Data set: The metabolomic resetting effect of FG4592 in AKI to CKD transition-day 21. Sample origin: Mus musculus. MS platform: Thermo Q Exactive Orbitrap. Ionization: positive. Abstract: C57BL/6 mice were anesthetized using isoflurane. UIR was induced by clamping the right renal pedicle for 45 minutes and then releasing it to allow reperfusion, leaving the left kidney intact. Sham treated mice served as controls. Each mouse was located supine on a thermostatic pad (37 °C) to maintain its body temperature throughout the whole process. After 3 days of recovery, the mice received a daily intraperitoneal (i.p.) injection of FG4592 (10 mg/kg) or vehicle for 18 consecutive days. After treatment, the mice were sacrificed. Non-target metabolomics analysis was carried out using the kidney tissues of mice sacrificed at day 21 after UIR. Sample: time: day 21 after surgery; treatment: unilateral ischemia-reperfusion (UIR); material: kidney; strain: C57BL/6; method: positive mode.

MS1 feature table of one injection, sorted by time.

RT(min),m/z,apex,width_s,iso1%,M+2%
13.69,437.3,5.7e5,10,-,-
13.69,154.1,2.3e5,8,-,-
13.72,132.5,3.0e6,39,-,-
13.72,118.1,2.9e6,17,-,-
13.72,101.1,2.3e6,26,-,-
13.72,468.3,2.0e6,6,26,-
13.72,191.1,1.1e6,6,-,-
13.72,123.1,5.7e5,6,-,-
13.72,331.7,2.9e5,18,-,-
13.72,187.1,2.8e5,29,-,-
13.72,520.3,2.6e5,33,-,-
13.72,562.3,2.3e5,12,-,-
13.72,153.1,2.0e5,11,-,-
13.72,600.4,2.0e5,18,-,-
13.72,134.1,2.0e5,30,-,-
13.75,137.0,1.3e6,9,-,-
13.75,226.0,9.0e5,18,-,-
13.75,551.5,5.5e5,15,-,-
13.75,111.1,3.4e5,17,-,-
13.75,182.0,2.4e5,21,-,-
13.77,256.3,2.8e6,9,17,-
13.77,444.2,1.4e6,8,-,-
13.77,183.0,1.3e6,16,-,-
13.77,542.3,9.2e5,6,-,-
13.77,180.1,7.9e5,8,-,-
13.77,688.3,7.6e5,6,-,-
13.77,109.5,5.1e5,23,-,-
13.77,443.3,3.4e5,8,-,-
13.77,186.1,2.5e5,17,-,-
13.77,807.6,1.6e5,30,-,-
13.80,88.1,8.8e5,17,-,-
13.80,140.1,3.5e5,17,-,-
13.80,743.5,3.3e5,29,-,-
13.80,92.7,3.2e5,15,-,-
13.80,275.2,2.0e5,29,-,-
13.82,224.0,2.6e6,72,-,-
13.82,171.1,1.4e6,10,10,-
13.82,452.3,1.3e6,6,49,-
13.82,664.3,1.3e6,9,29,-
13.82,494.3,1.2e6,7,-,-
13.82,490.4,1.1e6,6,-,-
13.82,90.5,1.0e6,12,-,-
13.82,132.0,8.0e5,14,-,-
13.82,424.4,6.8e5,6,-,-
13.82,219.2,5.9e5,15,-,-
13.82,673.5,5.3e5,63,-,-
13.82,738.5,4.2e5,55,-,-
13.82,142.1,1.9e5,18,-,-
13.82,690.5,1.8e5,23,-,-
13.85,414.4,2.2e6,6,27,-
13.85,111.1,2.1e6,4,-,-
13.85,166.1,1.4e6,17,-,-
13.85,170.2,1.1e6,7,-,-
13.85,718.5,8.5e5,36,20,-
13.85,119.1,6.5e5,18,-,-
13.85,468.4,5.8e5,7,-,-
13.85,135.1,5.5e5,9,-,-
13.85,764.5,5.1e5,37,-,-
13.85,512.4,3.9e5,7,-,-
13.85,354.3,3.8e5,7,-,-
13.85,573.5,3.0e5,37,-,-
13.85,154.1,2.6e5,17,-,-
13.85,117.1,1.9e5,20,-,-
13.85,683.6,1.8e5,43,-,-
13.85,98.5,1.7e5,15,-,-
13.87,460.3,2.1e6,6,33,-
13.87,151.1,4.9e5,13,-,-
13.87,352.3,4.7e5,6,-,-
13.87,130.1,4.6e5,17,-,-
13.87,186.2,4.4e5,10,-,-
13.87,510.4,3.6e5,23,-,-
13.87,152.1,2.3e5,23,-,-
13.87,168.1,2.0e5,21,-,-
13.87,519.3,2.0e5,17,-,-
13.87,139.1,1.9e5,30,-,-
13.89,198.2,8.2e5,7,-,-
13.89,787.7,6.6e5,13,-,-
13.89,534.5,5.2e5,6,-,-
13.89,199.2,4.3e5,18,-,-
13.89,144.1,3.6e5,12,-,-
13.89,239.2,3.2e5,10,-,-
13.89,500.3,3.1e5,5,-,-
13.89,237.2,3.1e5,25,-,-
13.89,407.3,2.6e5,17,-,-
13.89,739.5,2.5e5,21,-,-
13.89,800.6,2.3e5,24,-,-
13.89,738.6,2.3e5,18,-,-
13.89,152.1,1.9e5,32,-,-
13.89,693.4,1.9e5,10,-,-
13.89,137.1,1.8e5,17,-,-
13.89,341.3,1.7e5,10,-,-
13.89,830.6,1.7e5,13,-,-
13.92,330.3,1.7e6,6,-,-
13.92,147.0,1.5e6,58,-,-
13.92,183.0,1.1e6,6,-,-
13.92,178.1,1.0e6,6,-,-
13.92,114.1,9.6e5,18,-,-
13.92,84.1,8.6e5,33,-,-
13.92,132.0,6.8e5,7,-,-
13.92,774.6,4.3e5,18,54,-
